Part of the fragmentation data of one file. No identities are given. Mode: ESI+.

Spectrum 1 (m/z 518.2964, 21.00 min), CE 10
# +++ [> 50 %]
518.2961
# + [≤ 10 %]
342.2637

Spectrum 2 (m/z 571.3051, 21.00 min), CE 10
# +++ [> 50 %]
392.2795 442.2622 571.3053
# ++ [10–50 %]
393.2867 410.2899
# + [≤ 10 %]
203.1150 443.2653

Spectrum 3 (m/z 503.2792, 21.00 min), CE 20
# +++ [> 50 %]
162.1128 503.2795
# ++ [10–50 %]
382.2049 441.2793
# + [≤ 10 %]
144.1022 175.0394 280.1733 281.1751 327.1614 327.1953 328.1544 383.2915 444.2063 459.2895 461.1843

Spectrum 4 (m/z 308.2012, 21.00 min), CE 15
# +++ [> 50 %]
308.2012
# + [≤ 10 %]
167.0858

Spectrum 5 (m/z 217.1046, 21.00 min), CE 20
# +++ [> 50 %]
217.1048
# + [≤ 10 %]
217.0423

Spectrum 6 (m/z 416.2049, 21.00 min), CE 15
# +++ [> 50 %]
416.2044
# + [≤ 10 %]
239.1621 240.1655 295.2272 341.2754 398.1942

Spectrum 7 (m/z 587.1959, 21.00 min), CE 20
# +++ [> 50 %]
489.2292
# ++ [10–50 %]
357.2793 358.2833 471.2196 507.2394 587.1971
# + [≤ 10 %]
89.0597 133.0856 411.2507 427.2299 487.2206 505.2272

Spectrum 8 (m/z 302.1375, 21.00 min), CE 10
# +++ [> 50 %]
302.1377
# + [≤ 10 %]
85.0283

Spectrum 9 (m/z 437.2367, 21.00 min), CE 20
# +++ [> 50 %]
437.2367
# + [≤ 10 %]
261.1105 261.1468 261.1832

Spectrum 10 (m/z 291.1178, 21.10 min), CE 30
# +++ [> 50 %]
291.1178
# + [≤ 10 %]
69.0700 149.0221 185.0947 247.1283

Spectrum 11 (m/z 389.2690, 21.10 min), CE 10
# +++ [> 50 %]
349.0955 367.1054
# ++ [10–50 %]
122.0271 315.8202 318.9380 321.1015 354.2505 367.1419 372.2617 373.2339 376.0578
# + [≤ 10 %]
104.8941 118.1336 249.1532

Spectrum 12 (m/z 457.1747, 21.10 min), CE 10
# +++ [> 50 %]
457.1745
# ++ [10–50 %]
281.1737
# + [≤ 10 %]
105.0814 121.0207 157.1116 168.1838 253.1960 263.1641 281.2086 289.3624 323.8561 341.1615 397.1540 416.2020 434.2498 435.1860 439.3190 440.2930

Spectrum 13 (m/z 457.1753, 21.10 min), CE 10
# +++ [> 50 %]
457.1751
# ++ [10–50 %]
332.1246
# + [≤ 10 %]
74.0079 76.9056 86.0008 153.8529 209.1422 243.9910 281.1732 332.1895 381.9143 439.2878

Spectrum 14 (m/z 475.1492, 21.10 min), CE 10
# +++ [> 50 %]
475.1487
# + [≤ 10 %]
67.0105 88.0784 167.9644 171.1160 253.1955 260.9519 265.2051 281.0853 281.1050 299.2010 300.1591 327.1959 341.1268 379.1959 415.1960 434.0779 447.1548

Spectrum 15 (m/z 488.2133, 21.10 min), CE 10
# +++ [> 50 %]
251.1277 269.1382
# ++ [10–50 %]
313.1025
# + [≤ 10 %]
51.0147 71.9712 75.8759 99.0463 164.0196 197.1457 206.2043 215.1680 277.1803 295.1898 305.1126 382.7326 445.1745 461.0940 461.2762

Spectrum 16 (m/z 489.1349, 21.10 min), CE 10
# +++ [> 50 %]
313.1022 489.1334
# + [≤ 10 %]
295.2268 429.1425 461.0919

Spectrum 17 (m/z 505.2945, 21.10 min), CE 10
# +++ [> 50 %]
505.2924
# ++ [10–50 %]
251.1276 329.2103
# + [≤ 10 %]
52.0489 69.9592 90.9198 138.9875 230.2196 269.1377 311.1999 328.1155 445.0787 456.3575 460.3159 487.2295

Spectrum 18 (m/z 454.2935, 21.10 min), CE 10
# +++ [> 50 %]
454.2929
# + [≤ 10 %]
454.2238

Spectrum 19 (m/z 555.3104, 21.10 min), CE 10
# +++ [> 50 %]
555.3109
# + [≤ 10 %]
111.9158 142.8881 200.8244 204.8269 217.0322 240.9290 267.8500 293.0283 326.1033 348.9740 375.1787 379.1772 379.2466 379.2816 385.0988 415.2142 445.7438

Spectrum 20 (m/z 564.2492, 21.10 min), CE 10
# +++ [> 50 %]
564.2502
# ++ [10–50 %]
523.1856 541.1940 559.2057
# + [≤ 10 %]
56.8965 178.2282 182.8904 189.9993 232.8854 407.1738 449.1508 449.1861 465.1767 523.2305 524.1813 541.2372 546.2393 554.4305

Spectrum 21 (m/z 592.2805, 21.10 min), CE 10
# +++ [> 50 %]
204.0870 569.2640
# ++ [10–50 %]
178.2146 416.3065 551.2538 587.2743 592.2797
# + [≤ 10 %]
114.8763 242.0446 249.9012 292.8370 312.8008 327.3723 332.8892 551.2115 558.3358 565.0140 578.2814

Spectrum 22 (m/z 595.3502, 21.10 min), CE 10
# +++ [> 50 %]
595.3498
# + [≤ 10 %]
54.0477 61.9080 149.9811 199.1332 200.0198 219.0331 236.2562 291.1660 309.2599 321.6865 352.9671 419.2043 556.0737

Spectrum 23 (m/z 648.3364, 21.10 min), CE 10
# +++ [> 50 %]
648.3350
# ++ [10–50 %]
178.2271 472.3031
# + [≤ 10 %]
119.8913 161.0108 238.0372 246.7365 269.1241 281.0683 442.8303 466.3075 473.1450 486.7018 491.7393 538.5580 604.5010 628.9401 630.2590

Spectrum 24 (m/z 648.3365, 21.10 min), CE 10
# +++ [> 50 %]
648.3365
# ++ [10–50 %]
472.3042
# + [≤ 10 %]
107.8445 214.0495 217.9835 241.9970 245.0429 271.7699 415.2763 425.4899 435.2665 484.2137 545.8129 565.2095

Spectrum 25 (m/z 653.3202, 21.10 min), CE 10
# +++ [> 50 %]
653.3206
# + [≤ 10 %]
573.1592

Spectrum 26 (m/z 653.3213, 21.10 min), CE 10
# +++ [> 50 %]
653.3230
# + [≤ 10 %]
123.8439 152.1739 180.1550 204.0870 210.9013 217.1486 261.7435 279.8077 297.1771 299.7162 314.9756 418.1954 484.4818 576.9635 593.1934 597.4290

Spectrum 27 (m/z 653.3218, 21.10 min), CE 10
# +++ [> 50 %]
653.3219
# + [≤ 10 %]
72.8918 97.9039 123.9485 136.8934 158.8569 159.8618 167.2146 170.0474 179.8032 204.0861 229.1248 252.2694 320.2894 323.7811 357.2471 385.0765 643.2947

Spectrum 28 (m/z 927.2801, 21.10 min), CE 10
# +++ [> 50 %]
575.2167
# + [≤ 10 %]
97.9786 274.1070 334.9240 585.1580 593.2311 643.6392 722.3076 742.3813

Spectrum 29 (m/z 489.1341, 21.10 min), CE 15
# +++ [> 50 %]
313.1021
# ++ [10–50 %]
489.1351
# + [≤ 10 %]
221.0030 277.2164

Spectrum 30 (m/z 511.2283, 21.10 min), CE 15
# +++ [> 50 %]
511.2253
# ++ [10–50 %]
335.2194
# + [≤ 10 %]
72.9155 87.0311 89.1150 133.1510 215.1520 255.2094 273.2204 335.0909 355.1120 429.0382 443.0532 470.1274

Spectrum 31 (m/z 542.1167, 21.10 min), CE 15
# +++ [> 50 %]
501.0900
# ++ [10–50 %]
385.0790 519.1004
# + [≤ 10 %]
178.2269 281.0686 299.0791 365.2661 366.2991 397.0786 399.0588 411.0577 415.0894 421.0786 439.0889 457.0990 483.0793 501.1580 501.2004

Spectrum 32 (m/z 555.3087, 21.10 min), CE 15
# +++ [> 50 %]
555.3103
# + [≤ 10 %]
58.9581 86.9943 124.9395 130.0496 132.9663 164.0412 197.0329 217.0315 291.8400 323.1520 330.9637 341.1918 348.9754 379.1158 379.2448 379.2818

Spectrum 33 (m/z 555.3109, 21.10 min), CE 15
# +++ [> 50 %]
555.3106
# + [≤ 10 %]
137.0600 304.9575 306.9303 323.1534 330.9652 348.9756 362.1926 379.1111 379.2462 379.2822 397.1529 457.1749 463.7455 464.3098 467.0909 483.1316 526.0496

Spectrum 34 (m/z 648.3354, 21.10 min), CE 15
# +++ [> 50 %]
472.3028 648.3350

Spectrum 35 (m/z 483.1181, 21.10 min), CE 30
# +++ [> 50 %]
281.1063 325.0962
# ++ [10–50 %]
263.0957 299.1169 307.1884 343.1067
# + [≤ 10 %]
304.1223 307.0854 348.1122 367.1066 395.1018

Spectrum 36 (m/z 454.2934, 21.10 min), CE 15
# +++ [> 50 %]
454.2929

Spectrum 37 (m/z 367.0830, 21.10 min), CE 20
# +++ [> 50 %]
209.1174 281.1063 300.0767
# ++ [10–50 %]
263.0955 280.0503 282.0661 299.1169 318.0875 321.1223 325.0959 343.1066
# + [≤ 10 %]
234.0449 236.0610 244.0142 262.0248 304.1221 323.0951 323.1281

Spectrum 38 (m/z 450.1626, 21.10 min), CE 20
# +++ [> 50 %]
427.1464 445.1569
# ++ [10–50 %]
414.3003
# + [≤ 10 %]
221.1535 239.1642 245.1384 256.2141 292.1234 349.0954 367.1065 408.1699 409.1360 432.3109 450.1599

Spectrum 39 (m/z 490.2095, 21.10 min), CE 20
# +++ [> 50 %]
314.1756
# ++ [10–50 %]
112.0762
# + [≤ 10 %]
61.8917 101.9680 178.2245 181.0698 217.0450 229.0865 261.9090 279.1616 313.1023 314.1064 320.2469 333.1211 445.1574 465.7302

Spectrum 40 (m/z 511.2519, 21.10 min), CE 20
# +++ [> 50 %]
335.2201
# ++ [10–50 %]
511.2540
# + [≤ 10 %]
335.0840

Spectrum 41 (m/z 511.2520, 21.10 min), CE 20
# +++ [> 50 %]
335.2201
# ++ [10–50 %]
511.2550
# + [≤ 10 %]
335.0857

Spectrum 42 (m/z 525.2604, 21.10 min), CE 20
# +++ [> 50 %]
466.1895 525.2619
# ++ [10–50 %]
349.2357
# + [≤ 10 %]
89.0597 171.1200 178.2261 229.9415 349.1992 349.2715 367.1074 368.1101 424.1006 484.1470

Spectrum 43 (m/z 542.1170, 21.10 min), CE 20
# +++ [> 50 %]
385.0800 501.0908
# ++ [10–50 %]
281.0690 299.0800 341.0907 397.0803 399.0594 411.0595 413.0756 415.0910 423.0966 439.0907 483.0816
# + [≤ 10 %]
367.1066 421.0805 457.1030 501.2011 519.1026

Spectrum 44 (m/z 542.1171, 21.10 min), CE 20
# +++ [> 50 %]
385.0807 501.0911
# ++ [10–50 %]
281.0692 299.0793 348.2903 366.3015 397.0811 399.0602 411.0602 415.0896 421.0804 427.0911 439.0898 457.1015 483.0811
# + [≤ 10 %]
176.9699 341.0897 367.0697

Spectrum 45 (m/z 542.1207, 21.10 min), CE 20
# +++ [> 50 %]
281.0690 385.0797 501.0908
# ++ [10–50 %]
299.0792 341.0900 348.2910 366.3016 377.0907 397.0793 399.0593 411.0597 413.0750 415.0900 421.0804 439.0908 457.1038 483.0805 519.1016

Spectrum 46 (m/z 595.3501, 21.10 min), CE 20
# +++ [> 50 %]
595.3502
# ++ [10–50 %]
470.2656
# + [≤ 10 %]
160.9202 167.9829 196.9769 198.8514 199.1332 255.2112 339.3411 351.9857 357.2764 385.3815 394.8921 396.9461 419.2054 419.2409 500.0524 508.1681

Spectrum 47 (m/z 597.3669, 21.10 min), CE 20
# +++ [> 50 %]
430.2709
# ++ [10–50 %]
180.1022 305.1871
# + [≤ 10 %]
178.2260 509.2202 569.2653

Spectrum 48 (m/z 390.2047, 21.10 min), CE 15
# +++ [> 50 %]
390.2046
# + [≤ 10 %]
60.0809 85.0285 133.1013 277.1438 331.1311 349.0961 367.1066

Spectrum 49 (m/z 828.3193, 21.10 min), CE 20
# +++ [> 50 %]
523.2469
# ++ [10–50 %]
345.2059 420.2209 506.2214 577.2587
# + [≤ 10 %]
89.0596 96.0595 133.0860 323.1538 327.1965 330.9638 457.1736 499.9291 505.2393 510.6219 555.1451 652.2911 730.5589

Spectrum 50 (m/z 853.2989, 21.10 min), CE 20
# +++ [> 50 %]
423.0639
# ++ [10–50 %]
405.0525 581.0846
# + [≤ 10 %]
178.2285 367.1075 423.0963 441.0738 446.0805 483.1190

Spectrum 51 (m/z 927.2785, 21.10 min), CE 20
# +++ [> 50 %]
575.2159
# ++ [10–50 %]
178.2254 483.1175 531.2275
# + [≤ 10 %]
51.0553 66.0097 117.0356 330.3752 367.1068 370.8336 401.4193 604.9246 699.6978 755.1265 758.2317 801.3328 899.2847 914.8688

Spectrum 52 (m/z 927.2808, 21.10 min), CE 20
# +++ [> 50 %]
575.2168
# ++ [10–50 %]
367.1072 483.1175 487.2366 531.2283
# + [≤ 10 %]
100.9595 281.1077 289.9931 401.9046 411.7092 423.0968 501.1287 507.9769 523.3699 593.2274 695.6592 839.4609 871.6314

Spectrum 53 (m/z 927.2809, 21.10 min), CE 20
# +++ [> 50 %]
575.2166
# ++ [10–50 %]
487.2371 531.2273 616.2437
# + [≤ 10 %]
343.1064 593.2261

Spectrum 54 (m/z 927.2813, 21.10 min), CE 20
# +++ [> 50 %]
575.2172
# ++ [10–50 %]
487.2377 531.2269
# + [≤ 10 %]
85.9759 199.8798 325.0958 367.1069 413.4410 443.4670 474.7423 483.1183 581.3534 772.8849 840.8154 924.4254

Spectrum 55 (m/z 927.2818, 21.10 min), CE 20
# +++ [> 50 %]
575.2177
# ++ [10–50 %]
531.2278
# + [≤ 10 %]
218.0430 343.1070 367.1079 423.0977 483.1173 487.2368 501.1295 593.2274 616.2448

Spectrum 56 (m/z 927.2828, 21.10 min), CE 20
# +++ [> 50 %]
575.2173
# ++ [10–50 %]
531.2283
# + [≤ 10 %]
325.0969 367.1076 483.1185 487.2383 593.2277

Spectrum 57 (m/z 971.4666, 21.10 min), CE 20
# +++ [> 50 %]
391.0180 505.2107 523.2216 681.2426
# ++ [10–50 %]
330.9983 349.0077 373.0079 541.2334 547.2227 565.2319 621.2198
# + [≤ 10 %]
275.0075 463.2008 487.2003 505.0945 551.2148 603.2101 663.2339

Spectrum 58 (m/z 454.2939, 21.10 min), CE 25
# +++ [> 50 %]
454.2932
# ++ [10–50 %]
400.3302 413.2372 431.2469
# + [≤ 10 %]
74.8817 199.1339 261.1168 278.1789 279.1275 279.1573 279.1944 283.2425 292.1241 341.2193 374.1665 395.2260 413.2000 449.2585

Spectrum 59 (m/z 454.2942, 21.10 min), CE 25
# +++ [> 50 %]
454.2934
# ++ [10–50 %]
413.2369 431.2472
# + [≤ 10 %]
161.9716 199.1329 251.8993 261.1684 278.1736 291.1205 292.1239 312.1283 374.1660 382.3200 411.1823 413.1974 418.1922 431.2134 449.2570

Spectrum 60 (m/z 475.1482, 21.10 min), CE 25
# +++ [> 50 %]
112.0758 156.9809 178.2256 281.1055 282.1129 300.1594 475.1488
# ++ [10–50 %]
54.0731 135.0814 216.2623 281.0842 299.1251 306.2377 327.1367 336.3440 336.9175 371.6805 433.9089

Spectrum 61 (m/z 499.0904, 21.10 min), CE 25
# +++ [> 50 %]
383.0788
# ++ [10–50 %]
297.0786 305.1751 321.0786 323.0584 323.1544 323.1844 323.2193 335.0577 395.0789 406.0930 471.1883
# + [≤ 10 %]
281.0471 320.0942 339.0880 377.0680 413.0909 494.2076

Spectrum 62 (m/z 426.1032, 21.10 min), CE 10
# +++ [> 50 %]
250.0728
# ++ [10–50 %]
185.0945 231.0996 232.1029 259.0783 338.0880
# + [≤ 10 %]
186.0979 233.1055 249.1438 329.0830 385.0558

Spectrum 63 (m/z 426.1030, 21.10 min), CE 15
# +++ [> 50 %]
250.0729
# ++ [10–50 %]
185.0947 231.0996 232.1030 259.0782
# + [≤ 10 %]
186.0978 233.1059 249.1438 338.0883 383.0771 385.0562

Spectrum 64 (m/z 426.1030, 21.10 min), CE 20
# +++ [> 50 %]
250.0729
# ++ [10–50 %]
185.0947 231.0996 232.1030 259.0781
# + [≤ 10 %]
186.0979 233.1054 249.1442 323.0777 341.0670 347.0774 357.0617 383.0770 385.0562

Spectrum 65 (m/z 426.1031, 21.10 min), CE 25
# +++ [> 50 %]
185.0946 250.0729
# ++ [10–50 %]
186.0980 231.0996 232.1030 259.0783
# + [≤ 10 %]
85.0282 113.0228 233.1050 249.1445 305.0668 323.0778 347.0769 357.0616 383.0770 385.0558

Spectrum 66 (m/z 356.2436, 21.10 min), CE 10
# +++ [> 50 %]
356.2435
# + [≤ 10 %]
356.0798 356.1517 356.1853 356.2661 356.2954

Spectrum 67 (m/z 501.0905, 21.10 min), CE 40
# +++ [> 50 %]
281.0682 325.1685
# ++ [10–50 %]
176.9693 182.9952 185.0108 201.0058 203.0214 211.0015 231.0540 233.1172 239.0214 253.0734 282.0762 299.0788 307.1585 323.0789 325.0583 337.0579

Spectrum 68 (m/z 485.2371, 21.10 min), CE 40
# +++ [> 50 %]
309.2047
# + [≤ 10 %]
159.1170 287.1634 291.1046 291.1631 309.1385 309.1728 327.1500 327.2024 345.1574 438.2107

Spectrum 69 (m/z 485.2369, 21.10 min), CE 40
# +++ [> 50 %]
309.2045
# + [≤ 10 %]
107.0856 114.0663 132.9697 159.1175 195.2124 210.9719 224.9981 279.1635 281.1073 309.1735 309.2401 327.1492 327.1844 327.2036 367.7355 408.1664 451.7723

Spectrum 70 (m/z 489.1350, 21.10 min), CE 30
# +++ [> 50 %]
269.1125 313.1023
# + [≤ 10 %]
221.0034 373.0756

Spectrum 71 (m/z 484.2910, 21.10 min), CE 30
# +++ [> 50 %]
309.2035
# + [≤ 10 %]
132.9693 200.9745 230.9367 255.2107 256.2142 309.2386

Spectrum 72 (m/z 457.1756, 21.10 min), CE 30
# +++ [> 50 %]
281.1431 299.1537
# ++ [10–50 %]
304.1594 317.1642 322.1696 323.1531
# + [≤ 10 %]
190.9868 195.0770 203.0594 208.9971 263.1325 281.1729 337.1332 340.1802 341.1645 355.1440 457.1765

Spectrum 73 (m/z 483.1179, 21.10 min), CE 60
# +++ [> 50 %]
209.0850 227.0955 281.1061
# ++ [10–50 %]
56.9649 237.1162 245.1060 255.1268 263.0955 299.1166
# + [≤ 10 %]
183.0329 215.0953 235.1006 239.0955 250.1115 253.1113 304.1221

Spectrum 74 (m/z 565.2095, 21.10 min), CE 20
# +++ [> 50 %]
524.1826
# ++ [10–50 %]
404.1788 408.1724 426.1818 436.1667 438.1824 440.1614 450.1824 454.1771 496.1876 506.1723 542.1933 565.2085
# + [≤ 10 %]
251.9677 420.1723 456.1926 466.1781 482.1717

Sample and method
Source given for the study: Homo sapiens
Study: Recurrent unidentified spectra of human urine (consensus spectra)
